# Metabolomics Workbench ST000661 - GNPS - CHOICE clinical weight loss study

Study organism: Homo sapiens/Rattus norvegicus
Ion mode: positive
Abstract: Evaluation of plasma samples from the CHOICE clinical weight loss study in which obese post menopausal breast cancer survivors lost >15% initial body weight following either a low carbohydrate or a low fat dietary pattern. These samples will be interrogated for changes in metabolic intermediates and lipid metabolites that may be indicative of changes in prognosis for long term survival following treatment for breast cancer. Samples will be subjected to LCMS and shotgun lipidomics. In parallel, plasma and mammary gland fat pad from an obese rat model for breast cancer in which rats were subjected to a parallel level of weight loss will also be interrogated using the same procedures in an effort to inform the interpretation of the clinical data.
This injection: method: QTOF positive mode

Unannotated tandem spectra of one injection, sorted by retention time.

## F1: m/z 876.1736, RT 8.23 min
184.0737 <0.07>
529.8584 <0.10>
654.6118 <0.02>
778.6042 <0.06>
779.6189 <0.30>
816.5826 <0.07>
816.6124 <0.17>
816.6365 <0.05>
816.6643 <0.07>
817.7247 <0.32>
837.6814 <0.26>
837.7110 <0.19>
838.6909 <0.28>
845.7022 <0.10>
846.1564 <0.16>
846.1895 <0.07>
854.5861 <0.10>
854.6571 <0.08>
876.1803 <1.00>

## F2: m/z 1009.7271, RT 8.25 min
184.0743 <0.12>
815.6939 <1.00>
1009.7263 <0.24>

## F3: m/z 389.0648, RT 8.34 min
116.9691 <0.37>
134.9793 <0.05>
195.0361 <1.00>
371.0531 <0.19>
389.0629 <0.05>

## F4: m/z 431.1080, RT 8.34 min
116.9689 <0.20>
195.0361 <0.69>
237.0821 <1.00>
431.1095 <0.08>

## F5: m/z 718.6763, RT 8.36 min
59.0633 <0.09>
184.0667 <0.07>
184.0788 <0.34>
577.5243 <0.17>
718.6865 <1.00>

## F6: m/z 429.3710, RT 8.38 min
116.9713 <0.08>
163.1116 <0.04>
165.0916 <0.33>
165.1121 <0.02>
193.0211 <0.08>
195.0396 <0.29>
235.0664 <0.28>
371.0579 <0.38>
429.3672 <1.00>

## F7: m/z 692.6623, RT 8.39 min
59.0751 <0.05>
577.5456 <0.16>
674.6384 <0.18>
692.6611 <1.00>

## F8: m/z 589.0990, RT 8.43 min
140.9857 <0.04>
201.0440 <0.48>
395.0751 <1.00>
528.8860 <0.06>
589.1067 <0.19>

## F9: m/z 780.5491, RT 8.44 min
146.9809 <0.01>
184.0751 <0.04>
507.4044 <0.06>
575.4880 <0.02>
597.4845 <0.10>
706.6216 <0.03>
720.5106 <0.04>
720.5804 <0.04>
721.4679 <0.07>
721.4954 <0.02>
780.5471 <1.00>

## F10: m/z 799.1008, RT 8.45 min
217.0176 <0.59>
411.0457 <1.00>
587.0502 <0.20>
605.0752 <0.32>
799.0938 <0.13>

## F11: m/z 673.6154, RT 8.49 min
654.6211 <0.16>
673.6118 <1.00>

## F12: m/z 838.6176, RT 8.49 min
217.0178 <0.08>
644.5916 <1.00>
655.6197 <0.05>
773.5433 <0.05>
779.6016 <0.09>
838.6235 <0.47>

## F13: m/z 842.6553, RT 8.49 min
116.9683 <0.06>
184.0716 <0.13>
195.0361 <1.00>
630.6124 <0.11>
630.6342 <0.05>
644.6008 <0.11>
842.6522 <0.68>

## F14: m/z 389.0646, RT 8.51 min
116.9690 <0.35>
134.9794 <0.06>
195.0366 <1.00>
371.0553 <0.16>
389.0665 <0.05>

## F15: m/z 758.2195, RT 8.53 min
147.0659 <0.02>
207.0322 <0.02>
221.0840 <0.04>
266.9978 <0.01>
281.0508 <0.19>
295.1049 <0.01>
299.0611 <0.01>
326.9653 <0.02>
341.0180 <0.09>
355.0695 <0.06>
415.0364 <0.07>
429.0870 <0.11>
475.0046 <0.01>
503.1075 <0.14>
755.8128 <0.01>
758.2195 <1.00>

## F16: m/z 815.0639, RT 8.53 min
324.9094 <0.04>
427.0123 <0.51>
603.0277 <1.00>
621.0383 <0.84>
797.0597 <0.62>
815.0672 <0.44>

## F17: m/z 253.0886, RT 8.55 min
59.0646 <0.43>
116.9690 <0.79>
134.9791 <0.07>
195.0362 <1.00>
253.0894 <0.08>

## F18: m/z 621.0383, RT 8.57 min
232.9826 <0.11>
324.9060 <0.19>
427.0121 <1.00>
445.0216 <0.06>
500.9172 <0.04>
560.9943 <0.04>
603.0292 <0.70>
621.0393 <0.93>

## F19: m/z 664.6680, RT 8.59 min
59.0634 <0.10>
278.2832 <0.27>
279.2882 <0.13>
280.2877 <0.05>
297.2985 <0.09>
365.3061 <0.04>
377.2575 <0.06>
384.3306 <0.19>
439.1971 <0.08>
440.1938 <0.11>
496.2616 <0.23>
552.3340 <0.11>
607.3890 <0.08>
608.3906 <0.24>
629.5239 <0.36>
629.5472 <0.26>
629.5688 <0.07>
646.6390 <1.00>
646.6696 <0.07>
647.5397 <0.16>
664.6763 <0.70>

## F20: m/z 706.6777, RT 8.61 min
59.0636 <0.16>
184.0753 <0.01>
262.2491 <0.01>
333.2810 <0.05>
339.2880 <0.03>
385.3520 <0.02>
407.3172 <0.01>
409.3252 <0.01>
454.2227 <0.01>
579.3420 <0.01>
580.3551 <0.03>
580.3826 <0.01>
629.5321 <0.02>
630.6157 <0.03>
647.5492 <0.01>
670.6307 <0.02>
671.5580 <0.03>
671.5852 <0.01>
689.5631 <0.02>
704.4943 <0.02>
706.6816 <1.00>

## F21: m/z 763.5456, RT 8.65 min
59.0646 <0.49>
124.9999 <0.09>
184.0740 <0.35>
418.3394 <0.59>
621.6703 <0.15>
763.5414 <1.00>

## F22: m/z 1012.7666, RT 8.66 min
184.0748 <0.01>
402.2418 <0.06>
430.2536 <0.02>
445.2770 <0.01>
633.5245 <0.03>
703.4543 <0.02>
731.4994 <0.15>
731.5248 <0.01>
731.5410 <0.02>
869.6220 <0.02>
869.6750 <0.06>
952.5726 <0.02>
1003.6863 <0.02>
1012.7689 <1.00>

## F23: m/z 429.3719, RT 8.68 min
116.9681 <0.04>
157.0017 <0.07>
165.0922 <0.67>
175.1110 <0.05>
177.0886 <0.10>
191.1028 <0.05>
193.0188 <0.22>
193.0529 <0.11>
195.0324 <0.40>
195.0457 <0.11>
235.0682 <0.65>
329.0085 <0.32>
329.0268 <0.21>
371.0529 <0.68>
371.0846 <0.08>
375.4041 <0.08>
429.3688 <1.00>

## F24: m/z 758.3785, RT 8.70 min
86.1011 <0.01>
184.0740 <0.12>
221.0820 <0.01>
281.0558 <0.08>
503.1042 <0.05>
758.3792 <1.00>

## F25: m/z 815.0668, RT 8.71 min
324.9076 <0.07>
427.0101 <0.59>
445.0237 <0.05>
603.0275 <1.00>
621.0385 <0.96>
797.0577 <0.72>
815.0705 <0.44>

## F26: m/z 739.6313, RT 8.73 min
59.0645 <0.12>
737.2666 <0.08>
739.6298 <1.00>

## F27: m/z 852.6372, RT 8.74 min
184.0742 <0.06>
217.0172 <0.09>
658.6088 <1.00>
793.6143 <0.07>
852.6275 <0.32>

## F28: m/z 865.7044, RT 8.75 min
217.0381 <0.01>
597.5149 <0.01>
671.6544 <0.01>
682.6441 <0.06>
682.6664 <0.02>
721.4721 <0.02>
780.5208 <0.02>
780.5457 <0.04>
783.5540 <0.01>
805.5497 <0.01>
805.5928 <0.02>
806.6276 <0.10>
806.6569 <0.06>
865.7061 <1.00>

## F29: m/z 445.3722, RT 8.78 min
116.9682 <0.03>
139.0764 <0.17>
147.0677 <0.07>
148.8852 <0.02>
151.0736 <0.08>
165.0938 <0.13>
185.1330 <0.03>
195.0347 <0.09>
203.1067 <0.03>
217.0209 <0.06>
245.1529 <0.03>
251.1250 <0.03>
251.1401 <0.02>
289.2936 <0.07>
291.2053 <0.02>
297.0031 <0.03>
307.3010 <0.12>
319.2244 <0.07>
324.9840 <0.04>
341.0212 <0.41>
385.3441 <0.04>
387.0503 <0.03>
399.3658 <0.03>
403.3448 <0.07>
417.3755 <0.19>
427.0204 <0.15>
428.3740 <0.14>
445.3676 <1.00>

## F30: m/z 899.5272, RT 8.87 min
116.9701 <0.04>
195.0366 <0.69>
839.4440 <0.05>
899.5270 <1.00>

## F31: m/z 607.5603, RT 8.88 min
67.0550 <0.02>
217.0141 <0.10>
413.2561 <0.11>
607.5631 <1.00>

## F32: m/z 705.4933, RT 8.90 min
327.0773 <0.05>
453.2086 <0.03>
453.2225 <0.04>
579.3577 <0.14>
672.6226 <0.74>
672.6699 <0.03>
705.4984 <1.00>

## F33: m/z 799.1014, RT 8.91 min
217.0180 <0.59>
411.0461 <1.00>
587.0551 <0.11>
605.0735 <0.27>
781.0799 <0.05>
799.1028 <0.13>

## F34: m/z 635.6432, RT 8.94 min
264.2686 <0.12>
265.2747 <0.11>
266.2754 <0.06>
266.2946 <0.01>
267.2862 <0.02>
268.2987 <0.04>
269.2990 <0.04>
282.2771 <0.01>
283.2847 <0.02>
284.2888 <0.01>
286.3228 <0.02>
617.6390 <0.21>
635.6477 <1.00>

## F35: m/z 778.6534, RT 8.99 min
193.0152 <0.05>
221.0471 <0.22>
461.2979 <0.07>
473.3297 <0.27>
710.3860 <0.16>
725.6080 <0.13>
731.5820 <0.04>
743.6187 <1.00>
761.6364 <0.16>
778.6553 <0.76>

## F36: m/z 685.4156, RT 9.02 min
217.0160 <0.11>
278.2834 <0.33>
296.2915 <0.23>
393.0367 <0.07>
429.0877 <0.11>
430.0920 <0.08>
452.9681 <0.04>
570.4079 <0.04>
625.2075 <0.05>
685.4232 <1.00>

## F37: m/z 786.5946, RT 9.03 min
165.0912 <0.04>
184.0728 <0.10>
358.2166 <0.43>
786.5878 <1.00>

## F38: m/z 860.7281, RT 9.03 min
116.9663 <0.02>
184.0732 <0.10>
195.0361 <0.21>
196.0373 <0.03>
197.0433 <0.04>
253.2197 <0.04>
530.1825 <0.06>
547.4599 <0.05>
561.4529 <0.09>
563.4668 <0.27>
565.4807 <0.07>
573.4876 <0.20>
575.5087 <0.04>
575.5284 <0.03>
587.4611 <0.11>
589.4799 <0.13>
601.5123 <0.08>
621.4938 <0.01>
795.5412 <0.03>
800.5981 <0.02>
843.7064 <0.02>
858.0212 <0.04>
860.7318 <1.00>

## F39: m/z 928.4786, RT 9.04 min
59.0654 <0.08>
601.5208 <0.05>
843.4401 <0.04>
893.7126 <0.11>
893.7354 <0.08>
901.4672 <0.25>
928.4796 <1.00>

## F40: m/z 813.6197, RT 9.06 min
184.0728 <0.61>
686.6403 <0.03>
795.6747 <0.03>
813.6194 <1.00>

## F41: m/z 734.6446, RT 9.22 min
184.0730 <0.41>
184.0862 <0.07>
337.2625 <0.09>
365.2083 <0.09>
366.2118 <0.09>
369.3447 <0.35>
379.2520 <0.06>
551.5081 <0.11>
609.2545 <0.12>
632.5398 <0.04>
734.6522 <1.00>

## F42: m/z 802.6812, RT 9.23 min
184.0738 <0.22>
185.0750 <0.05>
219.1812 <0.03>
220.1753 <0.02>
445.1970 <0.03>
532.2380 <0.03>
532.2584 <0.01>
715.4559 <0.15>
742.4813 <0.02>
749.4590 <0.07>
761.4581 <0.03>
784.5793 <0.06>
784.6721 <0.03>
784.7590 <0.03>
800.0903 <0.02>
802.6791 <1.00>

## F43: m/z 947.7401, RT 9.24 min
59.0649 <0.01>
468.3669 <0.01>
502.3647 <0.01>
503.3725 <0.09>
578.4976 <0.01>
947.7415 <1.00>

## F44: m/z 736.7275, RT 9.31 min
59.0671 <0.09>
179.0000 <0.21>
184.0705 <0.09>
369.3463 <0.07>
370.3554 <0.07>
370.3708 <0.05>
431.2925 <0.25>
431.3160 <0.12>
437.3574 <0.18>
449.3022 <0.08>
463.3647 <0.07>
463.3842 <0.05>
491.4152 <0.15>
549.4883 <0.64>
575.4921 <0.08>
577.5156 <0.44>
683.5538 <0.24>
700.6562 <0.13>
701.5767 <1.00>
718.6108 <0.09>
719.5840 <0.28>
736.7251 <0.62>

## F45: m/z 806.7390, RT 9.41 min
184.0734 <0.66>
223.0475 <0.04>
264.2715 <0.12>
502.4865 <0.04>
502.5019 <0.06>
575.5037 <0.04>
577.5084 <0.06>
623.4962 <0.20>
721.4800 <0.08>
746.6174 <0.11>
747.4899 <0.16>
771.6558 <0.08>
788.6642 <0.13>
788.7404 <0.13>
804.0511 <0.05>
804.0808 <0.05>
806.7471 <1.00>

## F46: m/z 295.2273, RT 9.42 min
116.9682 <0.50>
152.9939 <0.06>
179.1414 <0.09>
195.0350 <0.70>
237.0835 <1.00>
259.2079 <0.06>
277.2131 <0.16>
295.2275 <0.14>

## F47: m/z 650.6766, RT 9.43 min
268.2974 <0.05>
282.2892 <0.04>
282.3139 <0.19>
300.3328 <0.05>
354.3717 <0.05>
368.3865 <0.04>
632.6702 <0.33>
632.7109 <0.02>
633.6259 <0.02>
650.6769 <1.00>

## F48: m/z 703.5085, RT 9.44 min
184.0704 <0.23>
315.1947 <0.34>
347.2605 <0.14>
421.2513 <0.20>
423.2712 <0.06>
509.2968 <0.82>
685.3147 <0.38>
685.4975 <0.23>
703.5175 <1.00>

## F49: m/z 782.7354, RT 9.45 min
184.0729 <1.00>
264.2688 <0.08>
502.4987 <0.10>
599.4991 <0.04>
723.4863 <0.09>
780.0829 <0.04>
780.1071 <0.04>
782.7381 <0.60>

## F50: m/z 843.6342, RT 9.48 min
184.0754 <0.01>
524.4791 <0.02>
539.4122 <0.01>
546.4677 <0.01>
550.4931 <0.01>
551.5079 <0.01>
597.4944 <0.01>
621.4891 <0.01>
623.4956 <0.02>
783.4554 <0.01>
785.6107 <0.01>
809.5946 <0.01>
825.4957 <0.01>
825.5728 <0.03>
826.7566 <0.01>
840.8661 <0.01>
840.9009 <0.01>
840.9132 <0.01>
841.7315 <0.01>
843.6445 <1.00>

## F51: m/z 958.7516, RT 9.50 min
59.0620 <0.01>
195.0341 <0.02>
195.0456 <0.01>
287.2405 <0.01>
313.2817 <0.02>
613.4777 <0.06>
623.4966 <0.13>
637.4841 <0.04>
645.4828 <0.04>
647.5044 <0.25>
649.5120 <0.17>
661.4774 <0.01>
661.4958 <0.04>
671.4981 <0.05>
764.5733 <0.02>
803.5853 <0.01>
821.4701 <0.02>
889.6837 <0.10>
889.7106 <0.02>
898.4982 <0.02>
898.5578 <0.03>
940.7721 <0.03>
941.7249 <0.08>
955.6971 <0.02>
958.7464 <1.00>
